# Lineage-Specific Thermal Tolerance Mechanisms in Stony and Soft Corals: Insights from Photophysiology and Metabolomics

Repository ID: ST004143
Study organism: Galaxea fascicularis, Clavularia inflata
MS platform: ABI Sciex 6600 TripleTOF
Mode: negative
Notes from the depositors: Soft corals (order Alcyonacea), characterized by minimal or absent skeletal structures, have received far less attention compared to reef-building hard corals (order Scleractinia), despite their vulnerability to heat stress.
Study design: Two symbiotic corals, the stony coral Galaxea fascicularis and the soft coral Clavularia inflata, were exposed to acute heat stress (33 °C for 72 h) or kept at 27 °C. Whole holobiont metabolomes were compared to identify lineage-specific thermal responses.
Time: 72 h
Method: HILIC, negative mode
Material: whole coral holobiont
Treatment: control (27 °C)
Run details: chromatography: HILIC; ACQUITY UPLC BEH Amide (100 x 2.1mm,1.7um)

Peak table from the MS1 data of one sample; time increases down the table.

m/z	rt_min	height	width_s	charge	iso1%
442.266	4.33	7.8e3	3	1	21
383.102	4.33	6.6e3	8	1	16
444.245	4.33	6.3e3	4	1	18
508.149	4.33	3.4e3	7	1	35
458.260	4.33	2.8e3	3	1	21
157.061	4.33	2.5e3	3	-	-
184.072	4.33	2.3e3	3	-	-
357.212	4.33	2.3e3	3	-	-
164.071	4.34	2.4e4	8	1	11
179.056	4.34	4.3e3	3	-	-
304.097	4.34	3.5e3	3	-	-
310.150	4.34	2.7e3	3	-	-
147.045	4.34	2.4e3	7	-	-
283.163	4.35	3.5e3	6	-	-
250.144	4.35	3.5e3	126	-	-
129.681	4.35	2.1e3	7	-	-
247.165	4.36	2.1e4	6	1	12
102.056	4.36	8.6e3	6	1	5
60.017	4.36	3.6e3	165	-	-
387.189	4.36	2.1e3	4	1	23
1112.722	4.37	2.8e4	2	1	53
763.472	4.37	1.8e4	4	1	29
410.248	4.37	1.1e4	4	1	19
646.393	4.37	1.1e4	3	1	17
529.307	4.37	1.0e4	5	-	-
178.071	4.37	8.6e3	6	-	-
802.396	4.37	5.2e3	4	1	29
295.150	4.37	4.8e3	6	1	8
903.497	4.37	4.5e3	4	-	-
318.104	4.37	4.2e3	7	1	34
786.418	4.37	3.4e3	5	1	33
1036.554	4.37	3.3e3	4	1	30
334.081	4.37	3.0e3	8	-	-
568.238	4.37	2.6e3	5	1	20
552.259	4.37	2.5e3	6	1	27
904.578	4.37	2.1e3	3	-	-
518.260	4.38	7.2e3	4	1	22
919.475	4.38	4.4e3	4	1	37
685.317	4.38	3.0e3	5	1	30
490.231	4.38	2.8e3	4	1	16
669.341	4.38	2.6e3	5	1	48
132.093	4.38	2.6e3	6	-	-
1020.578	4.38	2.3e3	4	1	72
1153.631	4.38	2.3e3	3	1	47
1137.651	4.38	2.0e3	4	1	70
116.071	4.39	4.2e3	7	-	-
165.034	4.39	3.3e3	7	-	-
597.322	4.39	2.9e3	4	-	-
513.303	4.40	3.2e3	4	1	23
530.309	4.40	1.9e3	6	-	-
598.355	4.41	4.7e3	3	1	33
227.139	4.41	4.1e3	10	-	-
715.398	4.42	3.9e3	4	1	30
220.082	4.42	3.9e3	6	-	-
476.216	4.42	2.1e3	4	-	-
351.177	4.43	1.0e4	5	1	14
428.250	4.43	5.7e3	5	1	20
387.222	4.43	4.1e3	4	1	18
414.235	4.43	2.7e3	6	1	17
399.224	4.43	2.6e3	4	-	-
119.034	4.43	2.5e3	7	-	-
515.161	4.44	2.5e3	7	1	20
231.099	4.45	7.7e3	4	1	10
226.083	4.45	6.8e3	7	1	16
305.018	4.45	6.6e3	4	1	10
187.072	4.45	2.7e3	9	-	-
310.177	4.45	2.6e3	3	-	-
211.030	4.45	2.2e3	5	-	-
515.283	4.45	2.1e3	6	-	-
161.044	4.46	1.3e4	4	1	7
146.046	4.46	3.6e3	4	-	-
273.101	4.46	2.7e3	7	-	-
515.278	4.46	2.5e3	3	1	21
455.139	4.46	2.3e3	6	1	19
441.016	4.46	2.2e3	11	-	-
394.981	4.46	2.0e3	6	-	-
514.252	4.46	1.9e3	5	-	-
222.098	4.47	3.4e3	4	-	-
204.027	4.47	3.4e3	21	-	-
246.065	4.47	3.0e3	6	-	-
462.202	4.47	2.6e3	4	-	-
378.990	4.47	2.3e3	9	-	-
374.992	4.48	3.4e4	15	1	11
343.036	4.48	2.0e4	15	1	36
288.076	4.48	1.1e4	8	1	12
173.012	4.48	6.0e3	22	-	-
302.027	4.48	4.1e3	17	-	-
303.024	4.48	4.0e3	17	1	20
501.024	4.48	3.8e3	11	1	49
256.059	4.48	3.7e3	4	-	-
430.087	4.48	3.5e3	6	1	25
299.005	4.48	3.1e3	19	1	13
532.980	4.48	2.6e3	10	-	-
459.014	4.48	2.5e3	12	-	-
446.065	4.48	2.1e3	6	-	-
483.256	4.48	2.1e3	5	-	-
220.995	4.49	8.2e3	23	-	-
517.002	4.49	5.5e3	11	1	32
283.078	4.49	2.6e3	3	1	23
474.992	4.49	2.4e3	11	-	-
